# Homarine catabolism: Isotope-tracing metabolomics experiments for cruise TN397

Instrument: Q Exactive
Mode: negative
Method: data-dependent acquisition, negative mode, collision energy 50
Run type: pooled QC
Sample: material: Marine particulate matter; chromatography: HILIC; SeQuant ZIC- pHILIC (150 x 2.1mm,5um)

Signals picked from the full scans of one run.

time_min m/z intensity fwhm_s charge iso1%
4.66 213.0890 7.5e4 9 - -
4.66 158.0715 7.4e4 5 - -
4.66 216.0888 7.4e4 13 - -
4.66 142.0401 7.3e4 7 - -
4.66 124.0506 5.2e5 20 1 6
4.66 90.0086 4.0e5 13 - -
4.66 93.0083 2.9e5 9 - -
4.66 149.0460 2.1e5 11 - -
4.66 98.0348 1.5e5 8 - -
4.66 184.0623 1.1e5 9 - -
4.66 173.0461 1.0e5 3 - -
4.66 117.0197 9.9e4 7 - -
4.66 191.0933 8.3e4 5 - -
4.66 185.0827 8.0e4 12 - -
4.67 61.0170 5.0e5 3 - -
4.68 61.0007 2.9e5 7 - -
4.69 80.9640 2.9e5 14 - -
4.70 61.9959 3.0e5 1 - -
4.71 249.1787 7.9e4 3 - -
4.71 122.0349 2.5e5 2 - -
4.72 114.9352 2.2e5 13 - -
4.72 61.1149 1.9e5 1 - -
4.72 94.0287 9.9e4 59 - -
4.73 90.0266 1.6e5 36 - -
4.74 61.0021 1.2e5 2 - -
4.76 61.9959 2.5e5 4 - -
4.77 84.0196 9.7e4 1 - -
4.78 82.0286 4.2e5 2 - -
4.78 79.9562 1.0e5 40 - -
4.78 135.0553 8.7e4 8 - -
4.80 134.0462 4.7e5 6 - -
4.81 61.0174 4.2e5 2 - -
4.82 249.1776 7.6e4 2 - -
4.82 248.7663 8.8e4 5 - -
4.85 61.1149 1.7e5 3 - -
4.86 61.9960 2.8e5 3 - -
4.88 82.0287 3.9e5 6 - -
4.89 76.9868 1.9e5 2 - -
4.90 61.1155 7.6e4 2 - -
4.90 61.0173 3.2e5 1 - -
